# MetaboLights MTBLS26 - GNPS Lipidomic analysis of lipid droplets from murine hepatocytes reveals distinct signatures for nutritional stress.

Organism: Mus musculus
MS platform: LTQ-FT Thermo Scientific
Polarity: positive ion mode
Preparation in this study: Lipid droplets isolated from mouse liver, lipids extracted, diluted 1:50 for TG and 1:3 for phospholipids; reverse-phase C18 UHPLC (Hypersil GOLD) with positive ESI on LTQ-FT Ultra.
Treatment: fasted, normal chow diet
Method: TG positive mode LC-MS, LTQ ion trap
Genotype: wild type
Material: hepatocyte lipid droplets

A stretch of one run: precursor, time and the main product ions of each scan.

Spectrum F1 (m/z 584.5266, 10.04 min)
(285.2685 25) (311.2795 73) (313.0948 54) (369.1037 31) (423.3043 44) (447.0498 17)
(447.7841 17) (465.3655 100) (515.9586 54) (516.9969 25) (538.9448 20) (563.4184 17)
(566.7947 96) (567.5900 73)

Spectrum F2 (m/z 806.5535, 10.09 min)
(184.1296 18) (222.1832 11) (537.0787 27) (606.3660 7) (621.1923 31) (647.6375 12)
(648.7181 11) (649.2528 25) (650.3255 18) (660.3803 14) (661.2438 100) (689.3554 12)
(737.7343 8) (760.3506 22)

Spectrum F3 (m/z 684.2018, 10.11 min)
(207.1310 4) (266.9999 5) (340.9263 32) (355.0779 19) (383.3509 6) (409.4034 4)
(410.2737 3) (428.9656 100)

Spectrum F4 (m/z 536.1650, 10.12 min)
(280.9786 46) (467.7836 4) (502.8564 33) (518.7530 100)

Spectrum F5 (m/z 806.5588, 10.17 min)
(183.9960 24) (537.5671 8) (621.2318 11) (648.6862 11) (650.2748 29) (660.5963 16)
(661.4008 100) (662.3231 5) (665.4628 7) (669.7822 10) (704.6411 5) (737.7083 14)
(760.2400 18) (760.8661 6)

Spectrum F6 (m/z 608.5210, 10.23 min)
(245.0503 4) (326.8570 4) (471.9033 8) (472.6580 21) (539.5508 7) (540.7552 25)
(573.0781 11) (573.5815 45) (577.4074 3) (590.4789 30) (591.3528 100)

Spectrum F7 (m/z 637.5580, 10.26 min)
(434.0000 4) (474.9550 24) (487.9667 20) (500.6875 13) (506.8549 11) (553.8749 11)
(556.4057 8) (568.7338 63) (569.7924 23) (590.7273 4) (602.4253 100) (620.3672 69)

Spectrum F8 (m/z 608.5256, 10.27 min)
(263.3191 14) (307.1818 3) (311.2963 23) (313.2123 9) (334.1374 5) (471.7513 19)
(472.6863 28) (525.7699 5) (539.8291 10) (540.7040 39) (561.6879 5) (573.4729 72)
(591.0721 100) (591.6192 42)

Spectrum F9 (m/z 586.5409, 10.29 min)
(313.3047 100) (341.2263 5) (397.2951 22) (411.4065 18) (425.2694 13) (439.4032 33)
(450.0794 13) (467.1635 24) (517.5725 53) (518.7972 24) (540.5082 5) (551.7670 6)
(564.6848 11) (569.3863 19)

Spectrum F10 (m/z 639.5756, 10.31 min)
(339.1409 12) (341.3250 54) (342.3965 100) (365.2320 13) (366.2923 68) (479.3088 11)
(502.9899 32) (503.8626 27) (512.9501 11) (570.7261 89) (571.8534 51) (604.4180 40)
(621.6817 13) (622.4760 47)

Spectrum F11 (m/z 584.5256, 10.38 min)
(311.2192 100) (313.1461 61) (376.4147 15) (423.4088 26) (436.4161 13) (437.4095 18)
(438.1787 16) (447.7223 20) (448.8162 22) (516.3129 14) (516.9074 58) (538.8624 13)
(549.4220 34) (566.9599 24)

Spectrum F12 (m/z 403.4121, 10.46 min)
(189.9623 21) (234.9655 5) (241.2184 6) (266.9624 38) (276.9898 8) (303.1262 5)
(317.8598 4) (321.0007 12) (328.7808 26) (334.9239 100) (347.3251 4) (357.0095 17)
(382.9568 5) (385.1339 15)

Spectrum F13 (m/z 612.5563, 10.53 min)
(221.0679 6) (266.9997 7) (281.0397 6) (283.0982 10) (313.2106 13) (339.1340 12)
(341.2974 8) (354.9914 52) (356.0033 44) (357.0629 100) (543.7266 8) (544.8054 7)
(577.5880 8) (595.4522 9)

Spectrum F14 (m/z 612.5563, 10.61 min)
(221.1018 9) (267.1710 6) (281.0504 8) (313.3105 14) (339.3498 10) (341.3362 13)
(355.0070 59) (355.9979 41) (356.9822 100) (544.7431 5) (577.5900 9) (578.9438 7)
(594.5746 6) (595.2324 7)

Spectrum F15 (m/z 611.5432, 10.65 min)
(221.0689 7) (266.9715 11) (267.9853 9) (281.0467 8) (282.0343 6) (313.2349 3)
(355.0078 70) (356.0150 100) (372.0175 3) (576.5288 5) (594.2081 3)

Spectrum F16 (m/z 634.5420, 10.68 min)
(336.8699 3) (337.3740 7) (339.3607 41) (341.2690 6) (365.3168 10) (475.5094 4)
(479.3079 4) (500.8380 10) (567.8646 9) (568.6122 17) (601.5277 100) (618.3562 7)
(619.3403 84)

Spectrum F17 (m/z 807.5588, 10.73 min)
(184.0917 36) (185.2331 13) (537.2559 11) (621.4092 16) (622.3360 21) (649.0081 6)
(650.2704 25) (651.4050 21) (661.3207 36) (662.4217 100) (663.4113 6) (670.6732 18)
(738.6441 8) (761.5485 19)

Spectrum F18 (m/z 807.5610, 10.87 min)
(184.1671 84) (185.1848 21) (607.4026 18) (621.9979 46) (649.4168 24) (650.3538 37)
(651.5695 26) (661.3562 25) (661.9282 39) (662.4586 100) (670.7991 19) (690.6523 21)
(738.6291 31) (761.5713 42)

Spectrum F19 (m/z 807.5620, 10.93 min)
(184.1274 67) (478.1599 7) (537.8704 8) (607.4647 8) (622.0786 19) (648.4374 9)
(649.4503 10) (650.2219 12) (651.4110 19) (660.5052 8) (661.4825 7) (662.4081 100)
(738.7692 21) (761.3198 28)

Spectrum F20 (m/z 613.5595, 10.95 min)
(313.2937 8) (314.3234 10) (341.3056 13) (355.2397 22) (356.0711 39) (357.0531 67)
(357.9977 100) (431.2242 8) (476.8073 10) (532.3987 12) (544.7187 52) (578.5406 7)
(595.3491 12) (596.2766 17)

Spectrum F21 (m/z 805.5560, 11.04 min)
(184.0624 100) (185.0627 12) (505.2856 4) (598.7806 4) (621.5939 9) (652.7178 8)
(668.5777 13) (719.6780 4) (736.6948 39) (746.3784 10) (775.4118 5) (786.5759 5)
(787.2186 3)

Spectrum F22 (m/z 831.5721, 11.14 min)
(432.4062 11) (503.3244 14) (526.2307 12) (593.5920 11) (605.6295 33) (606.4079 49)
(644.9536 11) (646.3738 100) (655.7746 10) (684.9554 13) (694.8668 33) (762.4574 31)
(785.5920 12) (813.5901 11)

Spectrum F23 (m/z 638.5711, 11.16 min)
(245.1391 6) (263.1472 9) (339.3416 23) (341.2314 100) (365.2120 43) (367.4007 17)
(449.2191 11) (501.7748 6) (502.8222 4) (569.8503 26) (570.5911 5) (603.5524 17)
(620.3596 5) (621.4924 30)

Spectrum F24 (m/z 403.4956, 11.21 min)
(189.1924 14) (217.0894 10) (259.2068 9) (266.3355 8) (267.0155 41) (276.8644 13)
(318.9043 11) (334.8720 100) (335.8807 24) (344.7148 17) (359.0948 12) (360.8969 15)
(385.2813 58) (386.0403 10)

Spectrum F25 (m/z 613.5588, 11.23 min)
(221.0955 15) (222.0828 12) (281.0070 12) (340.1639 13) (354.9463 43) (356.0733 93)
(357.0330 100) (358.0685 96) (371.7738 9) (477.0666 27) (544.8381 71) (545.9438 10)
(578.5445 19) (595.4586 12)

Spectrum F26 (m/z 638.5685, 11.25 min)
(245.0422 10) (339.3035 11) (341.2687 100) (365.1779 34) (501.9210 4) (570.9860 5)
(575.3711 4) (591.9164 3) (603.4319 22) (620.8013 6) (621.5283 21)

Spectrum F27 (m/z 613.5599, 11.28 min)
(222.2735 12) (355.1140 42) (356.0813 32) (357.0488 68) (358.0912 100) (359.1799 10)
(374.2200 12) (419.8358 9) (476.6982 8) (522.6472 9) (544.8522 39) (578.3339 10)
(595.6041 9) (596.4525 8)

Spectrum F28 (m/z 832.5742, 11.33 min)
(186.0991 23) (281.0953 16) (325.2207 17) (355.0123 100) (504.2289 9) (530.4050 7)
(552.1740 13) (605.2754 17) (645.6724 9) (647.3109 27) (676.4051 10) (687.4911 9)
(763.9111 15) (771.0445 12)

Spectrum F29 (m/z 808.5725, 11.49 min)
(184.0949 53) (185.2054 9) (185.9777 7) (463.1360 3) (480.2818 8) (487.1613 5)
(552.3445 13) (622.4417 3) (623.4218 100) (649.3472 8) (650.3224 7) (666.2151 4)
(740.7269 6) (765.6186 4)

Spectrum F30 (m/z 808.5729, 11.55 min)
(184.0897 58) (185.0877 8) (528.3291 7) (537.2737 4) (552.2802 18) (606.7037 3)
(623.4042 100) (649.2726 4) (650.4248 9) (672.6734 3) (739.9425 4) (765.5688 6)

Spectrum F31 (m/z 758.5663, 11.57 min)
(184.1358 100) (185.1591 16) (281.0652 37) (341.1867 4) (355.2424 3) (428.9667 10)
(503.0507 12) (622.8533 4)

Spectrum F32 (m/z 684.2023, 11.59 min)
(221.2079 5) (281.1281 3) (340.9380 35) (355.0854 20) (428.9627 100)

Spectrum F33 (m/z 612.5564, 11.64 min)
(267.0062 6) (283.0493 8) (313.2521 7) (339.2063 7) (341.2954 14) (354.9982 49)
(356.0315 32) (357.0027 100) (451.2579 3) (543.7735 4) (544.8079 5) (577.4995 6)
(594.7377 9) (595.3425 7)

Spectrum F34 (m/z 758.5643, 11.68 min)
(184.0595 100) (185.1268 12) (186.1217 6) (281.1084 24) (429.0489 10) (502.6002 7)
(503.1837 5)

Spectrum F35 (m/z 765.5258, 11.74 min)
(465.2706 10) (467.2996 6) (491.3484 10) (623.5332 12) (624.3923 100) (747.4966 3)

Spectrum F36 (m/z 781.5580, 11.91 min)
(184.0456 100) (185.1287 5) (598.5338 3) (721.3829 18) (722.4456 12)

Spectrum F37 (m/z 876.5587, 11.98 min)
(794.6364 4) (808.1044 18) (808.6387 100) (818.6797 10) (841.6787 9)

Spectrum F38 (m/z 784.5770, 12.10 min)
(184.0232 100) (185.1321 21) (186.2110 3) (528.2603 4) (599.4382 38)

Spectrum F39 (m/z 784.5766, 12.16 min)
(184.0641 100) (185.1317 15) (186.1843 6) (599.4015 31)

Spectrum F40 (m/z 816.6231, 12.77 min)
(265.3161 17) (519.4934 12) (557.4124 11) (574.1331 9) (575.6774 11) (675.5444 82)
(679.5891 10) (746.6802 12) (748.8585 14) (757.3747 41) (758.5507 100) (771.5016 14)
(797.7793 15) (798.8710 11)

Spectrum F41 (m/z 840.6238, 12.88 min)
(342.2727 3) (502.1818 3) (628.6334 12) (638.2255 10) (675.3636 4) (717.4116 6)
(773.0909 3) (780.4593 100) (781.4544 14) (782.6602 56) (810.7273 3) (822.5106 8)

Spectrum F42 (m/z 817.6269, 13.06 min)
(505.3636 5) (576.3636 5) (660.0490 25) (662.2274 12) (676.2836 46) (680.8734 19)
(719.1324 22) (748.8492 59) (758.4738 26) (759.2691 100) (759.8182 5) (772.4919 16)
(774.5455 5) (805.5523 19)

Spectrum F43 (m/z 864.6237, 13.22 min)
(198.1306 6) (653.9490 5) (716.9560 4) (747.5481 19) (780.5527 18) (782.6874 4)
(796.6087 15) (804.5823 100) (805.8648 4) (806.5161 57) (818.5007 4)

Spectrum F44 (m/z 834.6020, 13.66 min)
(207.9563 38) (355.0401 12) (487.1923 36) (506.3559 97) (530.3154 13) (550.5704 31)
(552.3781 77) (627.5762 41) (649.5640 61) (736.6798 12) (747.5867 100) (775.5259 36)
(788.3192 11) (817.6846 20)

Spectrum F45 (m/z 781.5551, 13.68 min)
(597.4196 15) (598.4127 5) (721.3879 100) (722.3571 31)

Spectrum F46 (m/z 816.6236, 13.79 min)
(439.4618 14) (465.0782 11) (466.1805 10) (559.4072 6) (562.4972 5) (580.1400 4)
(630.3879 24) (674.4958 21) (675.4063 60) (676.0565 5) (758.5187 100) (772.5433 82)
(773.4973 33) (798.2339 4)

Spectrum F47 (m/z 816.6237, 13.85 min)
(183.8549 6) (579.1294 5) (580.3266 5) (581.4143 8) (628.5897 7) (630.5039 41)
(631.4044 5) (674.5884 29) (675.5851 30) (679.6732 6) (758.5558 100) (772.3042 95)
(773.5309 52) (799.4941 5)

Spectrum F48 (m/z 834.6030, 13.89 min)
(208.0087 33) (506.5462 12) (524.4054 30) (550.3992 33) (627.0670 8) (649.5333 97)
(650.5446 8) (697.7594 6) (736.5033 21) (747.3892 100) (773.6370 9) (774.3807 37)
(775.4308 36) (817.2725 18)

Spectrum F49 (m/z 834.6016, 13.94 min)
(208.0714 30) (506.2287 13) (524.4744 24) (550.4161 23) (568.1663 10) (627.4567 14)
(649.4923 100) (736.6838 16) (747.4007 80) (773.5976 22) (774.5477 42) (775.4399 38)
(787.8858 7) (814.4042 6)

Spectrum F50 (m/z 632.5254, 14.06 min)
(335.2808 9) (337.2120 14) (597.3939 16) (615.4122 100)

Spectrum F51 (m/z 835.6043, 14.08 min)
(207.9866 44) (341.2469 30) (506.4579 23) (524.4560 16) (550.4005 35) (551.2354 21)
(552.4734 31) (628.5120 28) (649.4365 31) (650.6337 100) (737.5573 24) (748.2667 50)
(766.7380 23) (775.5898 37)

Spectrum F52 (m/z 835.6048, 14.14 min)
(524.2850 80) (525.5875 13) (550.5493 30) (552.5562 21) (650.5404 100) (682.8627 16)
(736.9091 16) (748.5399 31) (766.5002 29) (774.6327 29) (775.6564 37) (776.6002 82)
(793.8080 20) (817.8558 21)

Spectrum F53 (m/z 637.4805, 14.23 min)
(301.1548 62) (303.2195 20) (309.3454 6) (327.2589 3) (335.2215 14) (337.1981 27)
(357.3079 80) (359.1594 100) (602.3056 5) (619.8578 4) (620.5179 6)

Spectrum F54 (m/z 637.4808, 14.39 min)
(299.2548 4) (301.1695 52) (303.2516 13) (327.0592 5) (335.3019 10) (337.2904 27)
(339.2969 3) (355.3245 4) (357.1907 83) (359.1714 100) (361.2698 4) (383.2604 7)
(602.3976 4) (620.4910 3)

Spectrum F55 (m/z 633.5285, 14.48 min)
(337.2200 10) (338.3023 13) (598.5382 17) (615.7330 4) (616.4109 100)

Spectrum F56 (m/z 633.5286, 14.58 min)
(335.1223 3) (337.2519 7) (338.3077 10) (598.3497 21) (616.4261 100)

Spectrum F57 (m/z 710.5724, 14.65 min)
(311.1809 11) (411.3094 64) (437.4076 100) (439.4198 54) (465.3343 27) (467.3879 20)
(551.4929 16) (577.5383 82) (647.3718 13) (651.6870 11) (664.3259 7) (665.3414 16)
(693.2313 11) (693.8046 23)

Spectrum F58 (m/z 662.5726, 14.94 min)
(269.3190 10) (311.3661 12) (337.3551 18) (365.2834 17) (367.2353 5) (405.4128 7)
(444.4949 6) (545.3179 5) (594.1465 5) (599.6215 60) (617.5504 67) (627.0002 6)
(627.5428 14) (645.5131 100)

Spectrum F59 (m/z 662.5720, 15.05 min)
(325.1400 4) (330.9507 4) (337.2399 11) (339.2743 6) (340.3464 10) (351.1290 3)
(365.3668 5) (447.4962 4) (569.4963 3) (599.4229 57) (617.4464 100) (627.6234 9)
(644.5674 34) (645.4074 57)

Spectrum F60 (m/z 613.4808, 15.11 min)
(267.0942 4) (277.3066 4) (282.1261 3) (303.3004 19) (311.3026 15) (313.1913 4)
(333.2021 22) (337.3071 16) (354.9760 15) (355.9880 37) (357.0443 52) (358.0195 34)
(359.1677 100) (595.6645 4)
